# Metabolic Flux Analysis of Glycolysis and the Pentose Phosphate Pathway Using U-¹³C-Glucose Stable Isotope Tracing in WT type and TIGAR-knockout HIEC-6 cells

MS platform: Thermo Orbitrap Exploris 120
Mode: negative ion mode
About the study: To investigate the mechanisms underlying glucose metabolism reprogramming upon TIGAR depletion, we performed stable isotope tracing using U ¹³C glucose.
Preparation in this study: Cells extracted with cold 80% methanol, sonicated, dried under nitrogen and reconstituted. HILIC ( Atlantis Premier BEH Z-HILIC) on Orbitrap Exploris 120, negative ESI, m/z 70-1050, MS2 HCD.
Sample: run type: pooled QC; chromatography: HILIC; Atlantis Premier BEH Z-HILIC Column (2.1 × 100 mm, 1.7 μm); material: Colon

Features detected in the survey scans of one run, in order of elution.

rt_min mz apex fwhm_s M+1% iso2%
3.49 82.9541 5.8e5 7 - -
3.49 840.0029 2.7e5 4 - -
3.49 871.3439 2.4e5 3 - -
3.49 84.9512 2.3e5 7 - -
3.49 187.0976 1.9e5 9 - -
3.49 836.6741 3.5e5 2 - -
3.49 293.1758 2.4e5 4 - -
3.49 876.0040 2.1e5 4 - -
3.50 145.0506 3.2e5 8 - -
3.50 304.9778 1.9e5 6 - -
3.50 73.0295 5.9e5 9 - -
3.50 142.9729 3.8e5 10 - -
3.50 132.0487 1.9e5 5 - -
3.51 132.8679 1.4e6 4 - -
3.51 94.9250 1.0e6 4 - -
3.51 227.9606 7.3e5 4 - -
3.51 84.9906 2.1e5 10 - -
3.51 199.0724 5.6e5 2 - -
3.51 839.3363 4.3e5 2 - -
3.51 96.9696 4.2e5 5 - -
3.51 70.9461 3.1e5 4 - -
3.51 368.1087 2.2e5 5 - -
3.52 244.0938 3.1e5 3 - -
3.52 837.3402 2.8e5 8 - -
3.52 197.9732 2.0e5 9 - -
3.52 164.0717 2.8e5 8 - -
3.52 838.5052 2.0e5 6 - -
3.53 108.9019 8.3e5 1 - -
3.53 105.0193 2.7e5 8 - -
3.53 80.9652 2.5e5 4 - -
3.53 72.9431 2.2e5 4 - -
3.53 146.0459 1.5e6 3 - -
3.53 170.8293 1.4e6 6 - -
3.53 321.0035 4.9e5 5 - -
3.53 265.0192 3.3e5 5 - -
3.53 182.8566 3.1e5 6 - -
3.53 130.0510 2.2e5 7 - -
3.53 173.0932 1.9e5 3 - -
3.53 92.9280 1.6e6 5 - -
3.53 319.0065 1.3e6 6 - -
3.53 116.0353 1.1e6 3 - -
3.53 180.8596 7.5e5 5 - -
3.53 74.0247 6.8e5 4 - -
3.53 170.8321 5.8e5 4 - -
3.53 178.8587 5.3e5 3 - -
3.53 142.0509 4.9e5 11 - -
3.53 198.9543 4.8e5 3 - -
3.53 366.1089 4.2e5 3 29 -
3.53 98.0247 3.8e5 11 - -
3.53 179.8601 3.0e5 5 - -
3.53 179.8570 1.9e5 4 - -
3.54 367.1053 1.4e6 9 - -
3.54 282.0335 4.8e5 5 - -
3.54 174.8609 4.5e5 5 - -
3.54 318.0102 4.1e5 4 - -
3.54 78.9590 3.2e5 4 - -
3.54 176.8592 2.5e5 4 - -
3.54 361.0071 2.1e5 2 - -
3.54 283.0298 1.7e6 6 - -
3.54 195.8108 9.1e5 6 - -
3.54 276.9316 5.3e5 2 - -
3.54 114.0561 2.8e5 9 - -
3.54 192.9114 1.9e5 3 - -
3.55 92.9280 1.6e6 2 - -
3.55 178.8587 5.6e5 2 - -
3.55 177.8600 5.5e5 4 - -
3.55 172.8301 3.5e5 5 - -
3.55 156.9446 3.1e5 3 - -
3.55 114.9341 2.4e5 4 - -
3.55 136.8631 2.3e5 2 - -
3.55 118.8997 1.9e5 6 - -
3.55 203.0866 1.2e6 9 - -
3.55 278.9814 8.9e5 4 - -
3.55 217.8539 7.3e5 4 - -
3.55 160.9355 4.0e5 4 - -
3.55 96.9221 2.8e5 5 - -
3.55 242.7902 2.3e5 3 - -
3.56 201.0709 6.0e5 8 - -
3.56 156.9123 4.8e5 7 - -
3.56 238.9128 2.8e5 5 - -
3.56 88.0404 2.4e5 10 - -
3.56 153.8686 1.5e6 5 7 79
3.56 334.6940 9.1e5 2 - -
3.56 138.8901 8.9e5 6 - -
3.56 256.7671 8.7e5 2 - -
3.56 260.7614 7.3e5 2 - -
3.56 630.4244 6.9e5 2 - -
3.56 112.9225 6.6e5 5 - -
3.56 112.8961 6.2e5 3 - -
3.56 330.6997 5.9e5 2 - -
3.56 632.4217 5.8e5 2 - -
3.56 482.5592 5.4e5 2 - -
3.56 554.4944 5.0e5 2 - -
3.56 558.4890 5.0e5 2 - -
3.56 336.6915 4.6e5 2 - -
3.56 195.9059 3.9e5 4 - -
3.56 182.8616 3.8e5 5 - -
3.56 281.2486 3.7e5 31 - -
3.56 782.2841 3.7e5 2 - -
3.56 710.3486 3.6e5 2 - -
3.56 114.9207 3.6e5 10 - -
3.56 114.9195 2.9e5 7 - -
3.56 262.7588 2.4e5 2 - -
3.56 180.0666 2.2e5 6 - -
3.56 201.8020 2.2e5 3 - -
3.56 136.8882 2.1e5 5 - -
3.56 316.7229 2.0e5 4 - -
3.57 258.7642 1.4e6 2 - -
3.57 332.6968 1.2e6 2 - -
3.57 1004.0812 8.1e5 2 16 86
3.57 706.3541 8.1e5 2 - -
3.57 556.4917 7.1e5 2 - -
3.57 708.3512 5.8e5 2 - -
3.57 480.5619 4.9e5 2 - -
3.57 484.5564 4.1e5 2 - -
3.57 560.4864 4.1e5 2 - -
3.57 702.3596 3.9e5 2 - -
3.57 634.4186 3.7e5 2 - -
3.57 408.6265 2.9e5 2 - -
3.57 486.5538 2.6e5 2 - -
3.57 778.2894 2.6e5 2 - -
3.57 180.8558 2.4e5 1 - -
3.57 174.8289 2.0e5 2 - -
3.57 819.2500 2.0e5 1 - -
3.57 988.1073 2.0e5 2 - -
3.57 712.3467 1.9e5 1 - -
3.57 854.2193 1.9e5 2 - -
3.57 318.9798 1.9e5 10 - -
3.57 478.5648 1.9e5 2 - -
3.57 820.2496 1.8e5 1 - -
3.57 197.8079 1.2e6 5 18 55
3.57 704.3568 6.9e5 2 - -
3.57 1002.0840 5.9e5 2 - -
3.57 1008.0758 4.3e5 2 - -
3.57 1000.0868 4.1e5 2 - -
3.57 628.4272 3.8e5 2 - -
3.57 780.2869 3.6e5 2 - -
3.57 214.8593 3.3e5 3 - -
3.57 200.8062 2.4e5 2 - -
3.57 406.6294 2.4e5 2 - -
3.57 112.8972 2.3e5 3 - -
3.57 816.2544 2.3e5 2 83 85
3.57 784.2808 2.1e5 2 - -
3.58 255.2330 9.4e5 30 - -
3.58 159.9393 6.2e5 6 - -
3.58 117.9287 6.0e5 4 - -
3.58 255.8221 4.3e5 1 - -
3.58 219.8454 4.3e5 1 - -
3.58 221.8425 2.6e5 2 - -
3.58 154.8688 2.6e5 2 - -
3.58 157.8627 2.3e5 4 - -
3.58 856.2165 2.2e5 2 - -
3.58 998.0901 2.0e5 2 - -
3.58 985.1495 1.9e5 1 - -
3.58 114.9493 8.4e5 6 - -
3.58 211.9292 7.6e5 5 - -
3.58 283.2643 5.1e5 29 - -
3.58 367.1053 1.6e6 1 - -
3.58 75.0088 8.4e5 2 - -
3.58 102.0197 7.9e5 2 - -
3.58 130.0874 7.9e5 7 - -
3.58 74.0247 3.9e5 3 - -
3.58 162.9824 2.6e5 3 - -
3.58 98.9491 2.3e5 7 - -
3.58 213.9263 2.1e5 6 - -
3.59 181.0718 3.9e5 1 - -
3.59 134.0472 2.9e5 23 - -
3.59 280.8115 2.8e5 2 - -
3.59 210.9314 2.7e5 6 - -
3.59 282.8087 2.5e5 2 - -
3.59 380.7857 2.2e5 1 - -
3.59 112.9856 1.7e6 11 - -
3.59 304.8560 4.9e5 2 - -
3.59 306.8533 4.1e5 3 - -
3.59 576.7399 2.2e5 2 - -
3.60 141.0169 1.6e6 3 - -
3.60 404.8303 3.5e5 3 - -
3.60 402.8330 3.4e5 2 - -
3.60 600.7844 3.1e5 2 - -
3.60 500.8101 2.2e5 3 - -
3.60 502.8073 2.1e5 3 - -
3.60 698.7613 2.9e5 3 11 56
3.60 796.7387 2.6e5 3 21 46
3.60 696.7639 2.4e5 3 - -
3.60 598.7871 2.3e5 3 - -
3.60 894.7157 2.2e5 3 - -
3.60 794.7410 2.1e5 3 - -
3.61 426.8774 1.1e6 3 12 64
3.61 524.8545 6.8e5 4 10 73
3.61 230.9234 5.1e5 4 - -
3.61 431.9276 8.8e5 4 12 20
3.61 130.0874 6.5e5 5 - -
3.61 818.7856 4.2e5 3 - -
3.61 860.7186 2.0e5 9 - -
3.61 356.9411 1.9e5 3 - -
3.62 622.8315 7.0e5 4 16 72
3.62 720.8085 5.5e5 3 15 85
3.62 820.7833 4.3e5 3 16 34
3.62 434.9479 3.9e5 4 15 26
3.62 332.9529 3.7e5 4 11 41
3.62 430.9298 2.3e5 4 - -
3.62 232.9206 2.3e5 3 - -
3.62 744.8530 1.1e6 3 21 55
3.62 333.9507 7.7e5 4 - -
3.62 112.9225 5.8e5 2 - -
3.62 238.9939 3.9e5 4 - -
3.62 916.7624 3.2e5 3 29 80
3.62 762.7412 2.0e5 10 - -
3.62 142.9752 2.0e5 4 - -
3.63 529.9046 8.4e5 3 18 19
3.63 842.8298 5.8e5 2 22 70
3.63 528.9068 3.2e5 4 - -
3.63 940.8067 2.3e5 2 22 83
3.63 310.9344 2.1e5 11 - -
3.63 650.8714 1.9e5 2 - -
3.63 760.7436 1.8e5 10 - -
3.63 336.9710 6.4e5 4 9 14
3.63 532.9249 2.1e5 3 - -
3.64 143.0350 5.4e5 4 - -
3.64 73.0295 5.2e5 3 - -
3.64 87.0087 5.9e5 4 - -
3.64 131.0350 4.9e5 2 - -
3.65 161.0455 1.3e6 2 - -
3.65 143.0350 9.1e5 1 7 -
3.65 191.9838 5.1e5 6 - -
3.65 99.0088 3.4e5 6 - -
3.66 95.0138 4.7e5 3 - -
3.66 74.0239 2.7e5 6 - -
3.66 185.0762 1.9e5 6 - -
3.66 92.0345 5.3e5 6 - -
3.66 125.0244 2.2e5 6 - -
3.66 662.7667 2.2e5 10 - -
3.67 161.0455 1.3e6 4 - -
3.67 73.0295 7.5e5 3 - -
3.67 131.0350 6.5e5 5 7 -
3.67 367.1053 6.2e5 2 14 -
3.67 83.0138 3.9e5 6 - -
3.67 177.0405 3.5e5 2 - -
3.67 156.9123 2.7e5 13 - -
3.67 97.0295 2.5e5 3 - -
3.67 149.0455 2.5e5 6 - -
3.67 307.0843 2.4e5 3 15 -
3.67 118.0412 2.2e5 6 - -
3.67 359.1195 2.2e5 2 - -
3.67 129.0194 2.1e5 8 - -
3.67 212.0234 2.9e5 2 - -
3.67 143.0350 7.7e5 3 - -
3.67 263.0592 3.4e5 7 - -
3.67 244.0938 2.2e5 2 - -
3.69 158.9890 1.1e6 2 - -
3.70 158.9890 1.4e6 2 - -
3.71 548.8990 1.5e6 4 12 36
3.71 744.8530 7.6e5 3 17 46
3.71 686.8110 6.5e5 9 22 50
3.71 646.8759 1.3e6 4 17 51
3.71 588.8341 4.6e5 9 14 -
3.71 256.9660 4.0e5 4 - -
3.71 882.7650 3.9e5 5 27 69
3.71 842.8298 3.9e5 3 23 62
3.71 786.7863 3.3e5 8 - -
3.71 506.8884 2.0e5 7 22 42
3.71 255.9712 1.9e5 4 - -
3.72 119.0350 1.5e6 3 - -
3.72 354.9430 1.2e6 4 - -
3.72 73.0295 5.6e5 3 - -
3.72 87.0087 5.2e5 3 - -
3.72 630.9019 2.2e5 4 - -
3.72 408.9113 2.1e5 6 - -
3.72 980.7416 2.0e5 4 33 95
3.72 130.0874 6.0e5 3 - -
3.72 784.7881 5.3e5 5 17 -
3.73 590.8319 1.9e5 6 - -
3.73 191.9838 5.0e5 4 - -
3.73 238.9688 2.2e5 25 - -
3.75 118.0510 2.8e5 4 - -
3.75 221.0307 8.3e5 1 6 -
3.75 130.0874 4.9e5 7 - -
3.75 119.0170 4.5e5 2 - -
3.75 208.1190 3.7e5 2 - -
3.75 181.0718 3.6e5 2 - -
3.75 192.0336 2.0e5 3 - -
3.76 85.0043 6.0e5 8 - -
3.76 83.0251 2.0e5 5 - -
3.76 75.0088 2.6e5 7 - -
3.77 190.9860 2.2e5 17 - -
3.77 236.9713 1.4e6 26 - -
3.77 194.9058 2.2e5 1 - -
3.78 148.0074 5.7e5 4 6 4
3.78 98.9491 5.0e5 8 - -
3.78 112.9225 3.2e5 6 - -
3.78 159.9654 2.3e5 8 - -
3.78 86.0070 2.0e5 4 - -
3.78 70.9835 2.0e5 2 - -
3.79 158.9391 1.5e6 4 - -
3.79 236.9528 2.4e5 6 - -
3.79 154.9474 2.4e5 6 - -
3.80 158.9890 2.0e5 2 - -
3.81 132.9464 5.7e5 1 - -
3.82 136.8917 6.0e5 2 - -
3.83 116.9725 4.9e5 4 - -
3.85 116.9725 5.1e5 2 - -
3.85 92.9280 1.9e5 3 - -
3.86 195.9058 2.7e5 6 - -
3.86 218.9583 2.2e5 20 - -
3.87 217.0030 1.8e6 26 7 -
3.87 160.9362 2.5e5 1 - -
3.88 338.0430 1.2e6 1 8 8
3.88 295.0501 9.6e5 1 10 46
3.88 165.8373 9.2e5 1 - -
3.88 191.9838 5.7e5 14 - -
3.88 190.9860 2.7e5 8 - -
3.88 311.0241 1.1e6 2 8 33
3.88 170.8332 6.5e5 2 - -
3.88 168.8363 4.3e5 2 - -
3.88 172.8301 2.9e5 2 - -
3.89 167.8344 7.3e5 2 - -
3.89 611.1230 2.8e5 2 - -
3.89 587.0788 2.2e5 1 - -
3.89 331.9826 9.4e5 5 - -
3.89 392.9815 7.7e5 5 - -
3.90 569.0877 1.3e6 4 - -
3.90 477.1757 1.2e6 4 19 -
3.90 789.2005 8.8e5 4 39 40
3.90 394.9781 3.2e5 5 - -
3.90 452.0068 2.5e5 2 - -
3.90 112.0517 2.4e5 22 - -
3.90 773.2033 8.4e5 4 - -
3.90 209.1547 4.5e5 3 - -
3.90 272.0541 2.9e5 3 - -
3.90 330.9893 1.9e5 1 - -
3.90 327.1310 1.6e6 3 20 -
3.90 242.0435 5.8e5 3 - -
3.90 355.0277 3.6e5 4 - -
3.90 102.0197 2.4e5 2 - -
3.91 112.9225 4.6e5 7 - -
3.91 1011.3239 4.1e5 3 - -
3.91 751.2382 3.3e5 4 - -
3.91 74.0248 2.8e5 2 - -
3.91 201.0709 1.0e6 1 22 -
3.91 353.0322 7.5e5 5 - -
3.91 494.1924 5.8e5 2 - -
3.91 85.0043 4.7e5 7 - -
3.91 735.2704 3.7e5 3 - -
3.91 236.8442 3.6e5 2 - -
3.91 120.0316 2.5e5 12 - -
3.91 775.2238 2.4e5 4 - -
3.91 298.1297 2.4e5 4 - -
3.91 533.1078 2.0e5 2 - -
3.91 237.3059 1.9e5 2 - -
3.92 79.9565 1.5e6 3 - -
3.92 79.9573 1.3e6 3 - -
3.92 338.0162 1.0e6 3 29 -
3.92 203.0740 3.7e5 2 - -
3.92 395.0806 3.1e5 4 - -
3.92 253.1444 2.5e5 5 - -
3.92 130.0874 6.6e5 6 - -
3.92 335.0223 6.4e5 3 - -
3.92 237.3375 3.7e5 2 - -
3.92 531.1098 3.0e5 4 - -
3.92 253.2171 2.8e5 3 - -
3.92 499.1775 2.8e5 5 - -
3.92 713.2888 2.4e5 2 - -
3.92 606.9489 2.3e5 3 - -
3.92 641.0905 2.2e5 8 - -
3.92 240.0844 2.1e5 4 - -
3.92 256.2363 1.9e5 29 - -
3.93 354.0300 9.3e5 4 - -
3.93 173.0568 6.0e5 2 - -
3.93 339.0132 5.5e5 3 - -
3.93 235.9791 2.5e5 25 - -
3.93 606.9371 2.5e5 3 - -
3.93 267.0655 2.1e5 3 - -
3.93 281.0983 2.0e5 2 - -
3.93 773.2266 8.9e5 4 41 -
3.93 305.9923 6.3e5 2 - -
3.93 1027.2975 5.1e5 3 41 -
3.93 85.5790 4.2e5 4 - -
3.93 88.0404 3.6e5 4 - -
3.93 572.0772 2.6e5 2 - -
3.93 143.9156 2.5e5 7 - -
3.93 366.9599 2.4e5 5 - -
3.93 85.4682 2.3e5 4 - -
3.94 162.0408 1.3e6 2 - -
3.94 216.8537 8.5e5 5 - -
3.94 571.0842 7.6e5 4 - -
3.94 532.1076 5.3e5 4 - -
3.94 132.0302 3.9e5 4 - -
3.94 370.9592 3.8e5 5 - -
3.94 105.0193 3.4e5 1 - -
3.94 774.2051 3.2e5 3 - -
3.94 738.1839 2.8e5 1 - -
3.94 218.9583 2.4e5 5 - -
3.94 595.1032 1.9e5 4 - -
3.94 449.0441 1.9e5 2 - -
3.94 111.0200 1.9e5 2 - -
3.94 372.9549 1.9e5 1 - -
3.94 114.9493 5.8e5 4 - -
3.94 757.2525 3.8e5 4 - -
3.94 739.1828 3.6e5 2 - -
3.94 134.0473 2.8e5 5 - -
